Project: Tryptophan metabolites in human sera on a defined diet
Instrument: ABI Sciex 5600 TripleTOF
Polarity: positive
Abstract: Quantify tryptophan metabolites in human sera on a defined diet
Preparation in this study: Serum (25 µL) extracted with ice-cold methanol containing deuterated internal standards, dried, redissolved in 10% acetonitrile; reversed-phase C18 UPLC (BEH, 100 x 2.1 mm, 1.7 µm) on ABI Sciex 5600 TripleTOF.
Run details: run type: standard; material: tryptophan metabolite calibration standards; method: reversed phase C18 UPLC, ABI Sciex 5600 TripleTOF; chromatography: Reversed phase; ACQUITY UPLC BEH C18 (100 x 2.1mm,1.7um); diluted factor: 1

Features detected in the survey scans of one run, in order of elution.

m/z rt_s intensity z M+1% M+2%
271.297 244 1.7e2 - - -
221.179 244 1.6e2 - - -
237.966 244 1.5e2 - - -
98.992 244 1.5e2 - - -
148.950 244 1.4e2 - - -
143.122 244 1.3e2 - - -
270.308 244 1.2e2 - - -
152.084 244 1.2e2 - - -
213.946 244 1.2e2 - - -
141.106 244 1.1e2 - - -
178.143 244 1.1e2 - - -
188.956 244 1.1e2 - - -
131.999 244 1.1e2 - - -
179.090 244 1.1e2 - - -
150.092 244 1.1e2 - - -
135.940 244 1.0e2 - - -
104.080 244 9.9e1 - - -
139.978 244 9.8e1 - - -
123.092 244 9.2e1 - - -
132.016 244 9.1e1 - - -
143.096 244 9.0e1 - - -
165.109 244 8.8e1 - - -
118.972 244 7.5e1 - - -
207.161 244 6.7e1 - - -
135.093 244 6.7e1 - - -
130.171 244 6.2e1 - - -
187.001 244 6.1e1 - - -
151.092 244 5.3e1 - - -
211.170 244 5.2e1 - - -
112.086 246 1.1e2 - - -
151.127 246 9.6e1 - - -
185.008 246 9.5e1 - - -
141.997 246 9.2e1 - - -
168.085 246 7.4e1 - - -
187.943 246 6.4e1 - - -
68.998 246 6.2e1 - - -
56.945 246 5.6e1 - - -
192.969 246 5.1e1 - - -
133.114 246 4.9e1 - - -
155.991 249 1.7e2 - - -
128.985 249 1.7e2 - - -
215.996 249 1.6e2 - - -
113.045 249 1.4e2 - - -
145.064 249 1.3e2 - - -
107.095 249 1.1e2 - - -
74.942 249 8.7e1 - - -
121.076 251 6.4e1 - - -
148.091 251 5.2e1 - - -
88.083 251 3.9e1 - - -
100.084 253 2.2e2 - - -
118.950 253 1.9e2 - - -
99.053 253 1.8e2 - - -
465.507 253 1.8e2 - - -
197.149 253 1.4e2 - - -
158.134 253 1.4e2 - - -
217.028 253 1.3e2 - - -
215.113 253 1.1e2 - - -
165.081 253 1.1e2 - - -
79.005 253 1.0e2 - - -
236.196 253 1.0e2 - - -
229.241 253 9.8e1 - - -
253.940 253 9.4e1 - - -
141.082 253 9.3e1 - - -
85.001 253 9.1e1 - - -
180.126 253 8.0e1 - - -
163.129 253 7.6e1 - - -
139.089 253 6.4e1 - - -
225.284 255 1.5e2 - - -
109.076 255 9.8e1 - - -
200.095 255 9.7e1 - - -
189.147 255 7.8e1 - - -
163.092 255 7.6e1 - - -
199.192 255 7.3e1 - - -
206.010 255 6.6e1 - - -
99.090 255 4.5e1 - - -
279.127 258 2.3e2 - - -
275.923 258 2.1e2 - - -
341.137 258 2.1e2 - - -
245.914 258 1.8e2 - - -
371.147 258 1.4e2 - - -
241.913 258 1.4e2 - - -
327.118 258 1.4e2 - - -
176.996 258 1.3e2 - - -
219.922 258 1.2e2 - - -
102.100 258 1.1e2 - - -
171.165 258 1.0e2 - - -
195.970 258 9.5e1 - - -
221.143 258 9.5e1 - - -
111.054 258 9.2e1 - - -
381.326 258 8.2e1 - - -
119.099 258 8.2e1 - - -
126.104 258 8.0e1 - - -
137.978 258 6.6e1 - - -
155.097 260 1.5e2 - - -
245.885 260 1.4e2 - - -
125.977 260 1.3e2 - - -
186.132 260 1.1e2 - - -
207.972 260 1.0e2 - - -
236.200 260 1.0e2 - - -
142.000 260 8.8e1 - - -
138.069 260 8.4e1 - - -
215.915 260 7.7e1 - - -
53.943 260 6.1e1 - - -
187.979 262 1.9e2 - - -
166.104 262 1.3e2 - - -
197.105 262 1.3e2 - - -
202.132 262 1.1e2 - - -
111.090 262 7.8e1 - - -
146.947 265 1.2e2 - - -
267.019 265 1.1e2 - - -
219.088 265 6.8e1 - - -
86.948 265 4.6e1 - - -
116.984 269 1.2e2 - - -
175.057 269 6.7e1 - - -
90.515 272 2.1e2 - - -
358.245 272 2.0e2 - - -
122.976 272 2.0e2 - - -
279.192 272 1.8e2 - - -
129.984 272 1.8e2 - - -
239.266 272 1.7e2 - - -
279.129 272 1.7e2 - - -
395.385 272 1.7e2 - - -
218.954 272 1.7e2 - - -
384.352 272 1.6e2 - - -
104.965 272 1.6e2 - - -
133.942 272 1.6e2 - - -
132.078 272 1.6e2 - - -
185.945 272 1.5e2 - - -
110.019 272 1.4e2 - - -
253.210 272 1.4e2 - - -
131.964 272 1.3e2 - - -
196.908 272 1.2e2 - - -
230.916 272 1.2e2 - - -
185.115 272 1.2e2 - - -
102.963 272 1.1e2 - - -
156.119 272 1.1e2 - - -
201.907 272 1.1e2 - - -
223.089 272 9.3e1 - - -
102.022 272 8.8e1 - - -
174.097 272 8.8e1 - - -
215.114 272 8.6e1 - - -
145.115 272 8.0e1 - - -
127.088 272 7.5e1 - - -
290.896 272 7.1e1 - - -
167.971 272 6.5e1 - - -
138.001 274 1.3e2 - - -
184.981 274 9.2e1 - - -
75.049 274 8.6e1 - - -
122.091 274 7.8e1 - - -
151.129 274 7.4e1 - - -
72.086 274 6.9e1 - - -
87.051 274 6.6e1 - - -
132.115 274 6.4e1 - - -
139.977 274 6.4e1 - - -
174.000 274 6.1e1 - - -
88.083 274 5.8e1 - - -
79.060 274 5.5e1 - - -
55.058 274 3.6e1 - - -
188.114 276 2.4e2 - - -
187.083 276 2.0e2 - - -
196.124 276 2.0e2 - - -
137.077 276 2.0e2 - - -
246.888 276 1.7e2 - - -
371.363 276 1.6e2 - - -
158.018 276 1.6e2 - - -
271.295 276 1.5e2 - - -
162.989 276 1.3e2 - - -
83.056 276 1.3e2 - - -
151.938 276 1.2e2 - - -
101.068 276 1.2e2 - - -
148.990 276 1.2e2 - - -
120.094 276 1.2e2 - - -
96.669 276 1.2e2 - - -
116.081 276 1.1e2 - - -
130.019 276 1.0e2 - - -
149.076 276 9.7e1 - - -
115.062 276 9.1e1 - - -
201.098 276 8.4e1 - - -
219.924 276 7.9e1 - - -
109.075 276 7.7e1 - - -
141.108 276 7.5e1 - - -
98.069 276 6.9e1 - - -
105.945 276 4.9e1 - - -
194.140 278 1.7e2 - - -
127.978 278 9.9e1 - - -
57.938 278 6.1e1 - - -
147.967 278 5.4e1 - - -
181.952 281 2.4e2 - - -
220.138 281 2.3e2 - - -
209.962 281 2.2e2 - - -
253.984 281 2.1e2 - - -
327.121 281 1.9e2 - - -
225.938 281 1.9e2 - - -
157.102 281 1.8e2 - - -
218.893 281 1.8e2 - - -
103.965 281 1.7e2 - - -
351.350 281 1.7e2 - - -
85.948 281 1.5e2 - - -
336.174 281 1.5e2 - - -
260.967 281 1.5e2 - - -
